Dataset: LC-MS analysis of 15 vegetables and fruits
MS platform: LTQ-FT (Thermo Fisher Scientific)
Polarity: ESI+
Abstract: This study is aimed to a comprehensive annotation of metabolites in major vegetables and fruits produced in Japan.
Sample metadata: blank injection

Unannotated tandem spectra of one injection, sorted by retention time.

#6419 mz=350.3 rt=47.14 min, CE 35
165.0:130 169.2:105 209.1:100 210.0:101 222.4:96 241.3:112 257.0:91 262.8:170 283.2:149 287.1:676 292.3:193 301.2:126 304.1:187 305.1:922 308.2:168 309.1:148 314.1:158 321.7:144 332.1:494 333.2:999 336.1:98 341.8:128

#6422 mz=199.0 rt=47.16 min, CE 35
66.9:194 68.9:280 71.9:138 78.9:121 80.9:469 82.9:678 93.0:325 94.9:316 96.8:999 98.0:192 99.9:281 106.9:274 107.9:113 111.0:460 114.0:122 120.9:346 125.0:124 128.0:127 138.8:119 156.1:130 157.8:952 181.0:395

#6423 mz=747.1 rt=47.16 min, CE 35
218.9:78 301.0:233 315.2:157 319.4:180 350.3:76 440.4:156 455.3:163 588.1:182 637.4:169 688.2:81 700.8:69 702.4:79 703.6:190 711.1:60 729.0:999 731.7:97

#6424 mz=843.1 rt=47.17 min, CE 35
688.9:999 727.6:175 743.5:449 770.4:233 788.2:414 812.4:779 827.8:233

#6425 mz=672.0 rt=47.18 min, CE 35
272.0:210 283.3:227 371.2:125 396.5:486 439.4:216 440.1:153 455.3:266 513.3:289 544.1:116 575.3:144 597.6:135 618.1:107 625.4:234 628.0:135 629.4:123 635.6:335 637.9:163 653.0:999 654.2:500

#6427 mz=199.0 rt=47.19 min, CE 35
66.9:247 68.9:350 71.9:269 78.8:275 80.9:560 81.9:192 82.9:848 92.9:397 95.0:517 96.8:896 99.9:327 107.0:454 109.0:172 110.9:692 113.9:286 121.0:440 123.0:157 125.0:285 128.0:322 157.9:999 180.2:205 181.1:423

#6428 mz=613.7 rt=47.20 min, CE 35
220.9:134 288.0:55 305.2:74 307.3:999 309.4:372 322.8:228 326.9:219 349.3:50 393.6:234 415.2:337 455.4:354 481.3:93 485.2:101 489.1:160 490.9:50 567.5:629 569.4:60 578.2:148 585.9:198 594.9:187 595.5:76 596.1:200

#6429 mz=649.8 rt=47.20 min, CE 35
268.3:153 278.9:215 306.3:185 309.4:148 375.3:209 383.1:177 393.6:221 470.3:800 485.3:128 586.0:834 586.8:91 603.4:428 608.7:303 613.1:103 617.3:117 631.6:999 632.5:497 649.6:534

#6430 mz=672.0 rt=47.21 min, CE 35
367.3:729 411.2:213 437.1:128 455.2:999 473.0:193 512.7:228 562.5:443 567.3:180 602.0:170 605.7:241 609.8:156 613.0:202 614.3:473 625.7:573 635.3:137 635.9:381 645.8:151 651.7:333 652.4:342 653.8:289 654.7:311 671.9:939

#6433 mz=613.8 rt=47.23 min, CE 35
253.3:128 273.2:160 305.7:167 307.0:999 308.2:140 309.3:153 322.4:125 337.9:89 349.6:112 353.4:242 454.9:393 495.2:116 508.1:148 509.1:91 518.1:89 551.7:139 555.1:61 567.5:137 572.7:171 595.8:563 597.5:84 613.6:79

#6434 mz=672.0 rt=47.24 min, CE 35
218.9:310 316.3:224 351.5:145 415.2:120 421.9:123 454.8:839 473.4:306 513.1:361 540.6:313 553.2:152 593.3:105 612.8:216 613.8:280 616.0:251 622.7:124 625.5:521 631.1:216 635.9:115 643.8:999 653.2:404 654.0:350 656.4:172

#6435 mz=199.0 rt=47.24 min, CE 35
69.0:390 71.9:152 78.9:149 80.9:179 83.0:441 86.0:110 92.9:203 95.0:340 97.0:428 99.9:209 106.9:280 111.0:383 114.0:115 121.0:251 123.0:88 125.0:107 128.0:175 135.0:147 158.0:999 163.2:82 171.0:121 181.0:337

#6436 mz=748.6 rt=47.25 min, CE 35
309.5:281 662.3:435 664.0:973 686.6:766 708.3:259 729.8:655 748.2:999

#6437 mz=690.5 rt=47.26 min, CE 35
407.2:138 442.2:90 507.9:108 518.3:129 535.1:307 595.0:292 636.2:128 643.2:157 644.2:99 663.6:246 665.7:133 667.6:536 668.4:999 672.5:615 680.5:722 681.8:278 690.6:508

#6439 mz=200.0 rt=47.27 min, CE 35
158.9:999 181.9:60

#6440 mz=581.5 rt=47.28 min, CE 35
202.1:131 249.0:173 271.3:47 293.2:57 297.4:44 313.5:44 337.1:167 359.3:342 395.2:53 395.8:131 409.4:93 489.0:82 497.4:47 508.5:61 520.3:73 523.5:98 537.0:93 545.5:132 557.8:58 563.1:999 564.2:312 581.7:143

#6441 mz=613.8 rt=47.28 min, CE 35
213.1:271 265.2:570 306.6:516 355.1:470 391.3:344 399.1:398 415.4:239 455.4:999 473.3:785 482.6:731 521.0:335 523.9:602 567.4:389 570.7:471 571.5:232 572.2:583 573.0:524 595.2:877 596.3:283 597.5:245 599.1:311 600.9:848

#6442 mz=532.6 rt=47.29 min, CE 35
206.5:120 265.1:113 282.2:999 294.4:177 308.0:92 399.4:97 415.1:64 441.9:72 451.1:104 460.9:46 476.4:61 487.6:209 489.1:62 490.4:67 501.6:50 514.0:197 515.1:896 532.7:259

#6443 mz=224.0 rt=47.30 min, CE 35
182.9:999 200.7:93 206.2:57 207.2:103 208.0:76

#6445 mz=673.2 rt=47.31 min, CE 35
234.1:145 251.0:112 265.1:95 266.4:124 308.1:199 315.0:201 320.4:95 335.5:350 353.5:340 407.3:182 437.5:328 455.3:356 547.8:204 600.6:103 614.2:999 627.1:661 640.1:405 646.2:235 654.7:225 655.4:394 656.1:357 662.7:183

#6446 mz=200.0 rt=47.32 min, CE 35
158.3:47 158.9:999 181.9:71

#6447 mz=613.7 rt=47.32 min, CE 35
177.0:162 306.8:199 307.4:180 353.3:137 371.9:117 389.2:226 397.1:144 399.6:190 415.2:171 455.1:310 484.0:141 510.8:139 512.5:266 525.8:146 554.8:170 558.6:128 567.3:255 579.8:156 587.2:259 595.3:999 596.3:266 604.1:133

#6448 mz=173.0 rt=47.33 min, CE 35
131.8:999

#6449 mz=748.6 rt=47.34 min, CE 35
401.5:657 541.6:396 564.3:719 590.7:322 620.9:540 632.4:511 658.0:572 662.5:281 702.4:667 704.5:270 712.8:265 713.8:697 719.6:322 720.7:265 729.1:999 730.4:771 731.3:932 734.4:285 749.0:486

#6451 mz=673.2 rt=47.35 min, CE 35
311.4:172 318.1:113 456.0:471 569.7:368 582.7:511 599.2:125 602.7:220 615.6:256 618.3:171 627.0:160 627.6:330 636.9:511 640.4:324 652.5:999 655.2:800 656.2:854 672.8:113

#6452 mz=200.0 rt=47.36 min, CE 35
158.8:999 182.0:59

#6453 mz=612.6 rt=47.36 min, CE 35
219.1:60 242.9:202 265.2:146 281.1:86 305.3:999 307.3:72 308.4:146 348.5:72 357.1:95 371.7:201 465.0:66 467.5:94 549.4:440 555.1:86 564.4:83 566.8:96 568.5:352 569.5:141 576.7:92 595.0:185 595.9:89 612.6:89

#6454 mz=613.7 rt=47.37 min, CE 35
265.0:246 305.3:236 306.8:758 307.6:979 323.3:274 349.3:243 371.4:159 389.0:153 397.2:234 415.4:380 426.3:432 455.2:117 465.6:121 566.7:571 577.2:999 578.4:209 584.9:118 589.0:364 595.1:563 596.6:823 604.6:300 613.4:338

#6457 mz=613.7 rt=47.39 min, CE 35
195.0:227 221.0:744 249.2:297 281.1:370 305.4:718 306.2:303 307.3:999 397.0:371 415.0:364 452.2:527 462.9:310 526.3:389 538.7:244 552.1:395 567.3:694 569.5:417 571.5:244 592.5:322 596.0:488 603.6:482 604.3:310 606.5:592

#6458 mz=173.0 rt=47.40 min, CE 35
131.8:999
